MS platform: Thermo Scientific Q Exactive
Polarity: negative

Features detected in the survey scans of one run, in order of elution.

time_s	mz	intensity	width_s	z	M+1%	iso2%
863	509.989	6.3e5	19	-	-	-
863	686.881	6.2e5	13	-	-	-
863	730.927	6.0e5	22	-	-	-
863	263.475	5.7e5	11	-	-	-
863	730.845	5.6e5	11	-	-	-
863	558.935	5.1e5	11	-	-	-
863	614.019	5.0e5	8	-	-	-
863	484.836	4.4e5	12	-	-	-
863	655.020	4.2e5	8	-	-	-
863	465.899	4.2e5	10	-	-	-
863	78.936	3.9e5	12	-	-	-
863	479.479	3.5e5	8	-	-	-
863	610.886	3.2e5	11	-	-	-
863	768.883	3.2e5	9	-	-	-
863	812.848	3.2e5	11	-	-	-
863	580.419	3.1e5	7	-	-	-
863	258.913	3.0e5	13	-	-	-
863	520.480	2.7e5	13	-	-	-
863	478.827	2.6e5	8	-	-	-
863	643.486	2.4e5	16	-	-	-
863	790.865	2.4e5	12	-	-	-
863	664.814	1.2e5	8	-	-	-
864	591.949	8.8e5	16	-	-	-
864	708.946	8.8e5	20	-	-	-
864	713.958	8.5e5	13	-	-	-
864	604.878	8.3e5	13	-	-	-
864	569.926	7.1e5	12	-	-	-
864	692.888	6.4e5	11	-	-	-
864	648.842	6.3e5	11	-	-	-
864	517.933	6.0e5	9	-	-	-
864	588.945	5.7e5	9	-	-	-
864	509.946	5.5e5	11	-	-	-
864	651.929	5.3e5	12	-	-	-
864	629.947	5.2e5	11	-	-	-
864	599.936	5.0e5	8	-	-	-
864	476.932	4.2e5	10	-	-	-
864	681.939	4.1e5	15	-	-	-
864	744.923	3.9e5	8	-	-	-
864	708.862	3.9e5	7	-	-	-
864	577.913	3.8e5	6	-	-	-
864	703.964	3.7e5	11	-	-	-
864	640.938	3.7e5	16	-	-	-
864	918.951	3.4e5	9	-	-	-
864	715.455	3.4e5	11	-	-	-
864	779.958	3.2e5	20	-	-	-
864	643.987	3.1e5	8	-	-	-
864	795.960	3.1e5	12	-	-	-
864	300.930	3.0e5	9	-	-	-
864	364.737	2.9e5	9	-	-	-
864	350.944	2.8e5	11	-	-	-
864	599.894	2.6e5	7	-	-	-
864	618.914	2.5e5	8	-	-	-
864	640.895	1.9e5	10	-	-	-
864	735.939	1.9e5	11	-	-	-
864	714.454	1.4e5	8	-	-	-
866	96.938	8.2e5	13	-	-	-
866	662.962	7.4e5	13	2	43	-
866	834.912	7.3e5	11	-	-	-
866	457.954	6.9e5	7	-	-	-
866	540.458	5.0e5	12	-	-	-
866	178.895	4.8e5	15	-	-	-
866	487.923	4.5e5	13	-	-	-
866	550.449	4.1e5	12	-	-	-
866	674.455	3.6e5	11	-	-	-
866	790.948	3.6e5	12	-	-	-
866	499.457	3.5e5	7	-	-	-
866	602.483	3.2e5	15	-	-	-
866	633.453	2.8e5	12	-	-	-
866	738.960	2.7e5	17	-	-	-
866	268.942	2.5e5	17	-	-	-
867	755.955	6.8e5	12	-	-	-
867	180.977	6.5e5	17	-	-	-
867	521.969	5.3e5	9	-	-	-
867	581.460	5.0e5	9	-	-	-
867	722.940	4.8e5	7	-	-	-
867	283.028	3.6e5	15	-	-	-
867	340.916	3.6e5	12	-	-	-
867	551.492	3.6e5	9	-	-	-
867	916.914	2.8e5	9	-	-	-
867	756.457	2.8e5	15	-	-	-
868	280.978	8.6e5	56	-	-	-
868	774.892	6.9e5	17	-	-	-
868	812.931	5.6e5	22	-	-	-
868	424.981	5.5e5	17	-	-	-
868	469.346	5.4e5	13	-	-	-
868	856.895	5.2e5	17	-	-	-
868	856.977	5.1e5	25	-	-	-
868	604.473	4.8e5	11	-	-	-
868	589.907	4.2e5	4	-	-	-
868	283.107	3.3e5	16	-	-	-
868	547.944	3.1e5	19	-	-	-
868	976.935	2.5e5	11	-	-	-
868	703.922	1.6e5	12	-	-	-
868	672.943	1.6e5	8	-	-	-
870	468.701	7.6e5	12	-	-	-
870	693.976	5.6e5	27	-	-	-
870	837.957	5.5e5	9	-	-	-
870	722.983	4.6e5	12	-	-	-
870	530.970	4.1e5	12	-	-	-
870	809.481	3.7e5	7	-	-	-
870	684.488	1.3e5	15	-	-	-
871	591.991	8.9e5	41	-	-	-
871	808.979	8.1e5	33	-	-	-
871	645.474	5.9e5	11	-	-	-
871	919.961	4.8e5	5	-	-	-
871	570.986	4.5e5	20	-	-	-
871	817.008	4.1e5	11	-	-	-
871	754.945	3.5e5	17	-	-	-
871	797.459	2.9e5	8	-	-	-
871	504.942	1.5e5	9	-	-	-
872	650.011	6.7e5	33	1	66	-
872	652.960	5.4e5	15	-	-	-
872	754.974	4.2e5	27	-	-	-
872	894.933	3.8e5	12	-	-	-
872	746.983	3.6e5	16	-	-	-
872	804.986	3.5e5	16	-	-	-
872	938.896	3.2e5	16	-	-	-
872	836.945	2.6e5	19	-	-	-
872	849.940	1.5e5	9	-	-	-
872	471.008	1.4e5	8	-	-	-
874	895.016	8.3e5	28	-	-	-
874	444.984	7.8e5	28	-	-	-
874	715.498	5.6e5	15	-	-	-
874	849.980	5.3e5	11	2	76	-
874	735.005	4.3e5	12	-	-	-
874	961.963	4.1e5	9	-	-	-
874	227.086	4.1e5	30	-	-	-
874	820.960	3.6e5	20	-	-	-
874	861.962	2.8e5	25	-	-	-
874	681.982	2.7e5	5	-	-	-
874	961.003	2.0e5	16	-	-	-
875	686.477	4.8e5	27	-	-	-
875	529.985	3.0e5	20	-	-	-
876	143.023	8.4e5	67	-	-	-
876	468.714	6.4e5	17	-	-	-
876	82.003	5.3e5	29	-	-	-
876	592.493	4.5e5	21	-	-	-
876	931.982	4.3e5	20	-	-	-
876	548.026	3.2e5	8	-	-	-
876	918.979	2.9e5	24	-	-	-
876	902.960	2.7e5	24	-	-	-
876	734.013	2.7e5	11	-	-	-
876	534.492	1.3e5	13	-	-	-
878	562.970	7.5e5	25	-	-	-
878	814.016	4.5e5	7	-	-	-
878	444.041	4.3e5	8	-	-	-
878	836.977	4.1e5	20	-	-	-
878	362.038	3.2e5	5	-	-	-
879	838.082	8.7e5	11	-	-	-
879	920.084	6.6e5	8	-	-	-
879	292.002	4.7e5	8	-	-	-
879	526.044	4.2e5	7	-	-	-
879	488.088	3.9e5	8	-	-	-
879	664.980	3.4e5	17	-	-	-
879	466.023	3.3e5	7	-	-	-
879	977.019	3.3e5	17	-	-	-
879	763.985	2.7e5	11	-	-	-
879	652.011	1.3e5	11	-	-	-
880	570.091	5.8e5	11	-	-	-
880	785.013	5.1e5	5	-	-	-
880	727.477	4.3e5	5	-	-	-
880	286.991	4.3e5	8	-	-	-
880	687.020	3.7e5	11	-	-	-
880	733.013	3.1e5	16	-	-	-
880	632.518	2.2e5	8	-	-	-
880	306.195	2.1e5	24	-	-	-
880	532.982	1.6e5	11	-	-	-
880	776.508	1.6e5	13	-	-	-
882	920.502	3.8e5	29	-	-	-
882	97.026	3.2e5	7	-	-	-
882	928.031	2.9e5	7	-	-	-
882	155.032	2.7e5	11	-	-	-
884	82.003	5.5e5	8	-	-	-
884	846.028	3.7e5	15	-	-	-
884	805.027	3.5e5	19	-	-	-
884	778.990	3.3e5	13	-	-	-
884	140.909	2.2e5	37	-	-	-
884	940.011	1.7e5	8	-	-	-
884	908.017	1.7e5	9	-	-	-
884	832.981	1.5e5	8	-	-	-
886	797.500	5.9e5	20	-	-	-
886	715.497	5.7e5	7	-	-	-
886	526.987	5.4e5	5	-	-	-
886	674.496	5.1e5	7	-	-	-
886	633.495	3.8e5	20	-	-	-
886	633.541	3.3e5	17	-	-	-
887	838.500	5.8e5	17	-	-	-
887	776.007	2.9e5	13	-	-	-
887	120.020	2.5e5	16	-	-	-
887	429.023	1.5e5	19	-	-	-
887	197.048	1.4e5	20	-	-	-
888	614.985	3.8e5	15	-	-	-
888	115.076	3.0e5	8	-	-	-
888	111.020	1.6e5	13	-	-	-
888	905.009	1.5e5	8	-	-	-
888	762.961	1.2e5	9	-	-	-
890	887.029	3.4e5	12	-	-	-
890	891.483	3.1e5	28	-	-	-
890	709.978	2.7e5	23	-	-	-
890	987.010	2.6e5	12	-	-	-
